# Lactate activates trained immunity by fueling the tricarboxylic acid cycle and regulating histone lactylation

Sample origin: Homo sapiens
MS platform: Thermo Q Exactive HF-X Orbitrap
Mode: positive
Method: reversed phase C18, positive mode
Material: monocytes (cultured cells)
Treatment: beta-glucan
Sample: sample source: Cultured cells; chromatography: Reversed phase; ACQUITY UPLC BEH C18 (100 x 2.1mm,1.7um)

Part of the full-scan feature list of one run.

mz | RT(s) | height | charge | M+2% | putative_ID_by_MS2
538.3136 | 572 | 5.7e5 | - | - |
634.3685 | 572 | 4.2e5 | - | - |
484.2789 | 572 | 3.8e5 | - | - |
454.2919 | 573 | 4.0e7 | 1 | 3 | LPE 16:0, C21H44NO7P [M+H]+
436.2813 | 573 | 1.3e6 | 1 | - |
504.3438 | 573 | 8.5e5 | - | - |
502.2742 | 573 | 5.1e5 | - | - |
503.2751 | 573 | 3.8e5 | - | - |
496.3385 | 575 | 4.2e8 | 1 | 5 |
518.3210 | 575 | 4.7e7 | 1 | 4 | LPC 16:0, C24H50NO7P [M+Na]+
523.2987 | 575 | 3.2e6 | 2 | - |
524.2988 | 575 | 2.7e6 | 2 | - |
403.2834 | 575 | 2.3e6 | 1 | - |
515.3123 | 575 | 1.1e6 | 2 | - |
612.3492 | 575 | 1.1e6 | 1 | - |
420.3099 | 575 | 1.0e6 | - | - |
478.3283 | 575 | 9.9e5 | 1 | 67 |
594.3755 | 575 | 9.6e5 | 1 | - |
522.8009 | 575 | 8.2e5 | - | - |
495.5875 | 575 | 8.0e5 | 1 | - |
525.2957 | 575 | 7.2e5 | 2 | - |
507.3236 | 575 | 6.0e5 | 2 | - |
534.2950 | 575 | 5.3e5 | 1 | - |
531.3860 | 575 | 4.6e5 | 1 | - |
575.4120 | 575 | 3.3e5 | - | - |
619.4374 | 575 | 3.3e5 | - | - |
497.0857 | 575 | 3.1e5 | 1 | - |
580.3240 | 575 | 2.8e5 | - | - |
493.3062 | 575 | 1.9e5 | - | - |
599.4387 | 575 | 1.9e5 | - | - |
499.4005 | 575 | 1.9e5 | - | - |
480.3077 | 576 | 1.1e8 | 1 | 4 | LPE 18:1, C23H46NO7P [M+H]+
502.2894 | 576 | 9.6e6 | 1 | 3 | LPE 18:1, C23H46NO7P [M+Na]+
596.3702 | 576 | 5.9e6 | 1 | - | LPC 24:6, C32H54NO7P [M+H]+
512.5034 | 576 | 5.1e6 | - | - | C32H66NO3+
583.3231 | 576 | 4.6e6 | 1 | 5 |
526.4302 | 576 | 4.2e6 | 1 | 5 |
438.3781 | 576 | 3.9e6 | 1 | - |
482.4045 | 576 | 3.8e6 | 1 | - | C25H56NO7+
570.4563 | 576 | 3.3e6 | 1 | 7 |
614.4821 | 576 | 2.5e6 | 1 | - |
564.3286 | 576 | 1.8e6 | - | - |
394.3518 | 576 | 1.8e6 | 1 | - |
401.2654 | 576 | 1.8e6 | - | - |
622.3700 | 576 | 1.6e6 | 1 | - | C30H57NO10P+
443.3336 | 576 | 1.6e6 | 1 | - |
623.3151 | 576 | 1.5e6 | 1 | - |
601.3340 | 576 | 1.4e6 | 1 | - |
536.3067 | 576 | 9.1e5 | - | - |
399.3072 | 576 | 8.3e5 | 1 | - |
638.4014 | 576 | 8.0e5 | - | - |
506.3592 | 576 | 7.0e5 | - | - |
487.3598 | 576 | 6.9e5 | 1 | - |
537.3073 | 576 | 6.2e5 | 2 | - |
618.3512 | 576 | 6.1e5 | - | - |
608.3552 | 576 | 6.1e5 | 1 | - |
598.2637 | 576 | 6.0e5 | - | - |
421.3515 | 576 | 5.7e5 | 1 | - |
636.3859 | 576 | 5.4e5 | 1 | 22 |
459.2475 | 576 | 5.2e5 | - | - |
591.2614 | 576 | 3.7e5 | - | - |
445.1193 | 576 | 3.6e5 | - | - |
586.3086 | 576 | 3.5e5 | - | - |
465.3781 | 576 | 3.2e5 | - | - |
624.3862 | 576 | 3.2e5 | - | - |
648.3852 | 576 | 2.8e5 | - | - |
565.3121 | 576 | 2.6e5 | - | - |
499.3078 | 576 | 2.3e5 | - | - |
509.4048 | 576 | 2.3e5 | - | - |
528.8214 | 576 | 2.2e5 | - | - |
536.2279 | 576 | 2.2e5 | - | - |
535.8082 | 576 | 2.2e5 | - | - |
534.3537 | 576 | 2.1e5 | - | - |
553.4313 | 576 | 2.0e5 | - | - |
606.3758 | 577 | 1.5e6 | - | - |
608.3916 | 577 | 1.3e6 | 1 | - |
620.3908 | 577 | 5.0e5 | 1 | - |
566.3445 | 577 | 3.2e5 | - | - |
520.3053 | 577 | 2.7e5 | - | - |
522.3845 | 577 | 2.5e5 | - | - |
522.4288 | 577 | 2.3e5 | - | - |
522.2859 | 577 | 2.1e5 | - | - |
521.5418 | 577 | 1.9e5 | - | - |
522.3544 | 579 | 2.3e8 | 1 | 6 | LPC 18:1, C26H52NO7P [M+H]+
544.3367 | 579 | 4.0e7 | 1 | 5 | LPC 18:1, C26H52NO7P [M+Na]+
572.3699 | 579 | 1.6e7 | 1 | 6 | LPC 22:4, C30H54NO7P [M+H]+
530.3230 | 579 | 3.4e6 | 1 | - | C27H49NO7P+
510.4513 | 579 | 1.6e6 | 1 | - | CAR 24:1, C31H59NO4 [M+H]+
550.3150 | 579 | 1.4e6 | - | - |
622.4064 | 579 | 1.2e6 | 1 | - | C31H61NO9P [M]+
564.3651 | 579 | 1.1e6 | 1 | - |
552.3044 | 579 | 3.7e5 | - | - |
576.2740 | 579 | 3.1e5 | - | - |
538.5191 | 579 | 2.8e5 | - | - |
485.2633 | 579 | 2.5e5 | - | - |
617.2770 | 579 | 2.4e5 | - | - |
523.1647 | 579 | 2.3e5 | - | - |
536.3347 | 579 | 2.0e5 | - | - |
400.7312 | 579 | 1.8e5 | - | - |
438.2970 | 581 | 3.4e7 | 1 | 3 | LPE O-16:1, C21H44NO6P [M+H]+
460.2791 | 581 | 3.4e6 | - | - |
594.3522 | 581 | 2.3e6 | 1 | 18 |
405.2991 | 581 | 5.2e5 | 1 | - |
634.4065 | 581 | 3.2e5 | 1 | - |
636.4226 | 581 | 3.2e5 | - | - |
604.3598 | 581 | 2.9e5 | - | - |
592.3603 | 581 | 2.8e5 | 1 | - |
422.3258 | 581 | 2.6e5 | - | - |
495.3079 | 581 | 2.0e5 | - | - |
646.4064 | 582 | 2.1e6 | 1 | - |
548.3354 | 582 | 3.3e5 | - | - |
608.5217 | 582 | 2.3e5 | 1 | - |
480.3439 | 584 | 4.2e7 | 1 | - | C24H51NO6P+
502.3262 | 584 | 1.5e7 | 1 | 4 |
570.3518 | 584 | 4.8e6 | 1 | - |
468.3077 | 584 | 2.6e6 | 1 | - | C22H47NO7P+
427.3022 | 584 | 2.0e6 | - | - |
466.5338 | 584 | 1.8e6 | - | - |
506.3237 | 584 | 1.3e6 | 1 | - | C25H49NO7P+
648.4231 | 584 | 7.1e5 | 1 | - |
592.2637 | 584 | 3.8e5 | 1 | - |
490.2896 | 584 | 2.9e5 | - | - |
628.5364 | 584 | 2.9e5 | - | - |
512.3702 | 584 | 2.4e5 | - | - |
464.3127 | 585 | 3.5e7 | 1 | 4 | C23H47NO6P+
510.3546 | 585 | 2.9e7 | 1 | 4 |
548.3706 | 585 | 1.3e7 | 1 | 6 |
532.3368 | 585 | 1.1e7 | 1 | 4 |
634.5367 | 585 | 6.5e6 | 1 | 8 |
540.5346 | 585 | 2.9e6 | 1 | - | C34H70NO3+
528.3416 | 585 | 2.3e6 | 1 | - |
452.3939 | 585 | 1.0e6 | 1 | - |
496.4202 | 585 | 1.0e6 | 1 | - |
540.4466 | 585 | 9.5e5 | 1 | - |
584.4723 | 585 | 8.1e5 | 1 | - |
537.5349 | 585 | 5.9e5 | 1 | - |
427.2811 | 585 | 5.8e5 | 1 | - |
630.3750 | 585 | 5.7e5 | 1 | - |
487.2980 | 585 | 5.4e5 | - | - |
628.4980 | 585 | 5.3e5 | 1 | - |
408.3675 | 585 | 5.1e5 | - | - |
403.2811 | 585 | 5.0e5 | - | - |
566.3802 | 585 | 4.1e5 | - | - |
391.3410 | 585 | 3.2e5 | 1 | - |
592.3969 | 585 | 3.1e5 | 1 | - |
619.6121 | 585 | 2.5e5 | - | - |
620.3671 | 585 | 2.2e5 | - | - |
587.5395 | 585 | 2.2e5 | - | - |
506.3599 | 586 | 1.1e7 | 1 | - | C26H52NO6P [M+H]+
482.3590 | 586 | 8.1e6 | 1 | - |
570.2816 | 586 | 3.6e6 | 1 | 5 |
523.3826 | 586 | 2.1e6 | - | - |
431.2082 | 586 | 7.8e5 | - | - |
598.3859 | 586 | 7.0e5 | 1 | - |
515.8975 | 586 | 6.9e5 | - | - |
494.3235 | 586 | 6.6e5 | 1 | - |
433.2086 | 586 | 6.1e5 | - | - |
507.9085 | 586 | 4.9e5 | - | - |
457.3493 | 586 | 4.8e5 | 1 | - |
413.3229 | 586 | 4.1e5 | 1 | - |
501.3756 | 586 | 3.5e5 | - | - |
480.5495 | 586 | 2.8e5 | - | - |
638.3651 | 586 | 2.8e5 | 1 | - |
545.4019 | 586 | 2.3e5 | - | - |
574.3486 | 586 | 1.8e5 | - | - |
536.3706 | 587 | 3.0e6 | 1 | 4 | LPC 19:1, C27H54NO7P [M+H]+
588.3648 | 587 | 5.2e5 | 1 | - |
546.2832 | 587 | 4.9e5 | 1 | - |
590.3811 | 587 | 2.6e5 | 1 | - |
502.3780 | 587 | 2.3e5 | - | - |
538.5196 | 587 | 1.9e5 | - | - |
504.3419 | 589 | 2.3e6 | 1 | - |
558.3517 | 589 | 1.4e6 | - | - |
630.4115 | 589 | 5.7e5 | 1 | - |
467.2787 | 589 | 2.6e5 | 1 | - |
512.4672 | 589 | 1.9e5 | - | - |
546.3524 | 590 | 8.8e7 | 1 | 5 |
608.3916 | 590 | 9.8e6 | 1 | - |
614.3653 | 590 | 7.9e6 | 1 | 2 |
508.3758 | 590 | 6.5e6 | 1 | 4 |
530.3574 | 590 | 6.2e6 | - | - |
572.3677 | 590 | 6.1e6 | 1 | - | C28H56NO7P [M+Na]+
624.3857 | 590 | 6.0e6 | - | - |
566.3442 | 590 | 5.2e6 | - | - | C27H53NO9P+
494.5654 | 590 | 4.7e6 | 1 | - |
452.3130 | 590 | 3.9e6 | 1 | - |
638.4015 | 590 | 3.3e6 | 1 | - |
518.3220 | 590 | 3.2e6 | 1 | - | LPC 16:0, C24H50NO7P [M+Na]+
610.3704 | 590 | 3.0e6 | 1 | - |
591.4952 | 590 | 1.6e6 | 1 | - |
508.3397 | 590 | 1.6e6 | 1 | - |
590.3214 | 590 | 1.6e6 | 1 | - |
551.5022 | 590 | 1.4e6 | 3 | - |
580.3598 | 590 | 1.4e6 | - | - |
494.3601 | 590 | 1.2e6 | 1 | 33 | C25H53NO6P+
574.3856 | 590 | 1.1e6 | 1 | - |
630.3731 | 590 | 1.0e6 | 1 | - | C30H58NNaO9P+
620.3524 | 590 | 1.0e6 | - | - |
618.3736 | 590 | 9.7e5 | 1 | - |
644.5600 | 590 | 8.8e5 | 1 | - |
530.3768 | 590 | 8.3e5 | 1 | - |
649.5152 | 590 | 7.7e5 | - | - |
407.3148 | 590 | 7.3e5 | - | - |
627.5333 | 590 | 7.2e5 | - | - |
594.3761 | 590 | 6.9e5 | 1 | - |
644.3903 | 590 | 6.2e5 | 1 | - |
552.5052 | 590 | 5.5e5 | 1 | - |
636.3861 | 590 | 4.2e5 | - | - |
542.3229 | 590 | 4.2e5 | - | - |
616.3955 | 590 | 4.1e5 | - | - |
562.3262 | 590 | 4.0e5 | - | - |
462.7939 | 590 | 3.9e5 | 2 | - |
632.4272 | 590 | 3.5e5 | - | - |
637.3883 | 590 | 3.1e5 | - | - |
548.3335 | 590 | 2.8e5 | - | - |
605.5501 | 590 | 2.7e5 | - | - |
600.4028 | 590 | 2.5e5 | - | - |
487.2780 | 590 | 2.3e5 | - | - |
602.3814 | 590 | 2.2e5 | - | - |
522.2831 | 590 | 2.2e5 | - | - |
494.7919 | 590 | 2.1e5 | - | - |
648.3848 | 590 | 2.0e5 | - | - |
482.3234 | 592 | 8.3e7 | 1 | 4 |
504.3056 | 592 | 8.3e6 | 1 | - |
622.4061 | 592 | 1.9e6 | - | - | C31H61NO9P [M]+
508.5805 | 592 | 2.3e5 | - | - |
523.5568 | 592 | 1.8e5 | - | - |
524.3700 | 593 | 2.6e8 | 1 | 5 | LPC 18:0, C26H54NO7P [M+H]+
551.3298 | 593 | 2.4e6 | 2 | - |
552.3305 | 593 | 1.6e6 | 2 | - |
543.3436 | 593 | 7.7e5 | - | - |
530.3055 | 593 | 7.6e5 | - | - |
525.3490 | 593 | 6.2e5 | - | - |
535.3546 | 593 | 4.5e5 | - | - |
514.3322 | 593 | 2.6e5 | - | - |
524.5857 | 593 | 1.9e5 | - | - |
522.3208 | 593 | 1.9e5 | - | - |
522.5975 | 596 | 1.2e6 | - | - |
636.4221 | 596 | 7.3e5 | 1 | - | C32H63NO9P+
466.3284 | 598 | 2.1e7 | 1 | - | C23H48NO6P [M+H]+
550.3858 | 598 | 6.6e6 | 1 | 5 | LPC 20:1, C28H56NO7P [M+H]+
572.3675 | 598 | 5.2e6 | 1 | - | C28H56NO7P [M+Na]+
488.3105 | 598 | 2.6e6 | - | - |
632.3907 | 598 | 1.4e6 | 1 | - |
404.2998 | 598 | 1.1e6 | - | - |
634.4070 | 598 | 6.3e5 | 1 | - |
409.3303 | 598 | 2.5e5 | - | - |
606.3763 | 598 | 2.0e5 | - | - |
486.7937 | 598 | 1.9e5 | - | - |
496.3394 | 600 | 2.2e6 | 1 | - | LPC 16:0, C24H50NO7P [M+H]+
431.3876 | 600 | 1.9e6 | - | - | alpha-Tocopherol, C29H50O2 [M+H]+
455.3338 | 600 | 1.2e6 | - | - |
518.3218 | 600 | 8.6e5 | - | - | C24H50NNaO7P+
415.3411 | 600 | 8.2e5 | - | - |
568.3388 | 600 | 6.4e5 | 1 | 5 | LPC 22:6, C30H50NO7P [M+H]+
544.3385 | 600 | 4.0e5 | - | - | C28H51NO7P+
646.4066 | 600 | 4.0e5 | - | - |
522.3557 | 600 | 3.3e5 | - | - | LPC 18:1, C26H52NO7P [M+H]+
421.7706 | 600 | 2.3e5 | 2 | - |
520.3401 | 600 | 2.1e5 | - | - |
560.3677 | 602 | 7.8e6 | 1 | 6 |
508.3759 | 602 | 4.3e6 | 1 | - |
530.3578 | 602 | 3.1e6 | 1 | - |
576.4015 | 602 | 2.9e5 | - | - |
493.3482 | 602 | 2.6e5 | - | - |
596.5976 | 602 | 2.3e5 | - | - |
538.3866 | 603 | 1.0e7 | 1 | 6 | LPC 19:0, C27H56NO7P [M+H]+
391.2839 | 603 | 2.3e6 | 1 | - |
413.2658 | 603 | 2.1e6 | 1 | - |
397.2710 | 603 | 1.5e6 | 1 | - |
591.4956 | 603 | 8.6e5 | 1 | 7 |
600.9259 | 603 | 6.2e5 | 2 | - |
586.5401 | 603 | 6.1e5 | 1 | 8 | DG 32:0, C35H68O5 [M+NH4]+
616.5630 | 603 | 4.9e5 | 1 | - |
576.5710 | 603 | 4.6e5 | 1 | 5 |
594.5816 | 603 | 4.2e5 | 1 | - |
616.3961 | 603 | 4.0e5 | 1 | - |
592.9393 | 603 | 2.7e5 | 2 | - |
526.2925 | 603 | 2.0e5 | - | - |
642.2096 | 603 | 2.0e5 | - | - |
602.3797 | 603 | 1.8e5 | - | - |
459.2404 | 605 | 1.6e6 | - | - |
510.3918 | 605 | 1.5e6 | 1 | - | LPC O-18:0, C26H56NO6P [M+H]+
461.2407 | 605 | 9.8e5 | - | - |
404.3730 | 605 | 5.8e5 | - | - |
393.2972 | 605 | 2.9e5 | 1 | - |
447.3830 | 605 | 2.8e5 | 1 | - |
532.3742 | 605 | 2.7e5 | - | - | LPC O-18:0, C26H56NO6P [M+Na]+
449.2867 | 605 | 1.9e5 | - | - |
407.3129 | 607 | 5.6e5 | - | - |
409.2922 | 609 | 2.5e5 | 1 | - |
510.3560 | 609 | 2.4e5 | 1 | - |
605.3960 | 609 | 1.9e5 | 1 | - |
552.4027 | 611 | 2.1e6 | 1 | 6 | LPC 20:0, C28H58NO7P [M+H]+
574.3842 | 611 | 6.4e5 | 1 | - | C28H58NNaO7P+
612.5556 | 613 | 5.7e6 | 1 | 9 | DG 34:1, C37H70O5 [M+NH4]+
577.5188 | 613 | 1.4e6 | 1 | 7 | C37H69O4+
578.4180 | 613 | 7.7e5 | 1 | - | LPC 22:1, C30H60NO7P [M+H]+
595.5297 | 613 | 4.4e5 | 1 | 8 | C37H71O5+
395.3128 | 613 | 3.9e5 | - | - |
640.5872 | 613 | 3.8e5 | 1 | - |
632.3935 | 613 | 2.5e5 | - | - |
617.5104 | 615 | 4.8e6 | 1 | 9 |
620.5963 | 615 | 1.2e6 | 1 | 10 |
602.5872 | 615 | 1.1e6 | 1 | 9 | C40H76NO2+
432.3316 | 615 | 1.1e6 | - | - |
494.3604 | 615 | 9.5e5 | 1 | - |
629.5495 | 615 | 5.0e5 | 1 | - | C41H73O4+
437.2870 | 615 | 4.8e5 | - | - |
600.4002 | 615 | 2.1e5 | 1 | - |
646.5761 | 615 | 2.0e5 | 1 | 8 |
642.5786 | 616 | 3.0e6 | 1 | 10 |
546.3531 | 616 | 1.6e6 | 1 | - |
518.3217 | 616 | 6.7e5 | 1 | - | LPC 16:0, C24H50NO7P [M+Na]+
590.3215 | 616 | 4.0e5 | 1 | - |
391.3178 | 616 | 2.0e5 | - | - |
401.3407 | 618 | 8.1e6 | 1 | - | C27H45O2+
423.3227 | 618 | 4.4e6 | 1 | - |
445.1194 | 618 | 7.2e5 | - | - |
601.5166 | 618 | 5.7e5 | 1 | - |
645.5440 | 618 | 3.1e5 | 1 | - |
441.3333 | 618 | 2.3e5 | - | - |
419.3151 | 618 | 2.1e5 | 1 | - |
579.5347 | 618 | 2.1e5 | 1 | - |
425.4096 | 620 | 5.1e5 | - | - |
393.3336 | 620 | 2.7e5 | - | - |
561.5236 | 620 | 1.7e5 | 1 | - |
409.3281 | 622 | 3.1e6 | 1 | - |
619.6128 | 622 | 9.3e5 | - | - |
628.6019 | 622 | 8.3e5 | 1 | 11 | Cer 42:3;O2, C42H79NO3 [M+H-H2O]+
646.6120 | 622 | 8.2e5 | 1 | 10 | Cer 42:3;O2, C42H79NO3 [M+H]+
438.2660 | 622 | 3.2e5 | - | - |
638.5711 | 624 | 2.7e6 | 1 | 10 | DG 36:2, C39H72O5 [M+NH4]+
603.5346 | 624 | 7.2e5 | 1 | 7 |
538.4233 | 624 | 2.0e5 | 1 | - |
621.5445 | 624 | 1.9e5 | 1 | - |
415.3566 | 626 | 2.5e5 | 1 | - |
445.3672 | 628 | 1.5e6 | 1 | 5 | C29H49O3+
485.3599 | 628 | 7.4e5 | 1 | 5 |
463.3779 | 628 | 2.0e5 | 1 | - |
580.4334 | 630 | 3.7e5 | 1 | 7 |
452.3941 | 630 | 2.7e5 | 1 | - |
595.4114 | 632 | 3.0e5 | - | - |
606.4492 | 632 | 2.0e5 | 1 | - | LPC 24:1, C32H64NO7P [M+H]+
643.5262 | 634 | 2.5e6 | 1 | 10 |
647.4575 | 634 | 1.8e6 | 1 | 9 | C42H64O3P+
425.3385 | 634 | 1.4e6 | 1 | - |
621.4263 | 634 | 8.3e5 | 1 | - |
599.4451 | 634 | 4.2e5 | - | - |
393.3334 | 634 | 2.6e5 | - | - |
469.3818 | 634 | 2.4e5 | 1 | - |
536.1656 | 636 | 3.7e6 | 1 | 36 |
404.3518 | 636 | 3.1e5 | - | - |
519.1389 | 636 | 2.0e5 | - | - |
615.3671 | 638 | 2.7e5 | 1 | 9 |
395.3491 | 640 | 9.2e5 | - | - |
647.4424 | 640 | 2.7e5 | - | - |
429.3720 | 641 | 9.5e6 | 1 | 6 | C29H49O2+
469.3646 | 641 | 4.1e6 | 1 | 5 |
421.3649 | 641 | 8.8e5 | 1 | - |
492.4408 | 641 | 5.1e5 | 1 | - |
448.3905 | 641 | 4.9e5 | 1 | - |
399.3826 | 641 | 4.7e5 | 1 | - |
393.2445 | 641 | 4.3e5 | 1 | 46 |
437.3594 | 644 | 5.4e5 | 1 | - |
415.3777 | 644 | 2.5e5 | 1 | - |
409.3824 | 645 | 3.0e5 | 1 | 5 | C30H49+
463.3756 | 647 | 2.2e5 | 1 | - |
449.3750 | 649 | 3.7e5 | 1 | 4 |
508.5451 | 649 | 2.4e5 | 1 | 7 |
526.3138 | 650 | 1.3e6 | 1 | 4 | C24H49NO9P+
548.2960 | 650 | 3.8e5 | 1 | 4 |
586.4382 | 650 | 2.0e5 | 1 | - |
425.3385 | 653 | 2.1e6 | 1 | 4 |
627.5336 | 653 | 2.5e5 | 1 | 8 |
634.6122 | 653 | 2.5e5 | 1 | 10 |
608.4650 | 653 | 2.5e5 | 1 | 6 | LPC 24:0, C32H66NO7P [M+H]+
616.6013 | 654 | 2.4e5 | 1 | 10 |
610.1830 | 655 | 2.8e6 | 1 | 43 |
458.7613 | 657 | 1.9e5 | 2 | - |
621.4866 | 659 | 3.3e5 | 1 | 10 |
558.4846 | 664 | 4.4e5 | 1 | 7 |
518.4926 | 665 | 7.9e5 | 1 | 7 |
536.5033 | 665 | 6.5e5 | 1 | 7 |
647.5018 | 665 | 2.4e6 | 1 | 10 |
413.7375 | 665 | 2.9e5 | 2 | - |
421.7240 | 665 | 2.8e5 | 2 | - |
442.7473 | 668 | 1.2e6 | 2 | - |
502.3285 | 668 | 1.1e6 | 1 | - |
434.7610 | 668 | 1.0e6 | 2 | - |
442.2490 | 668 | 3.2e5 | - | - |
426.7721 | 668 | 2.4e5 | 2 | - |
623.5019 | 671 | 2.7e5 | 1 | 10 |
643.2841 | 672 | 2.6e5 | 1 | 6 |
621.3020 | 672 | 1.9e5 | 1 | 7 |
430.7474 | 674 | 4.6e5 | 2 | - |
422.7610 | 674 | 4.3e5 | 2 | - |
431.3876 | 678 | 4.2e5 | 1 | 5 | C29H51O2+
429.3720 | 678 | 2.4e5 | - | - | C29H49O2+
631.5071 | 678 | 2.2e5 | 1 | 12 |
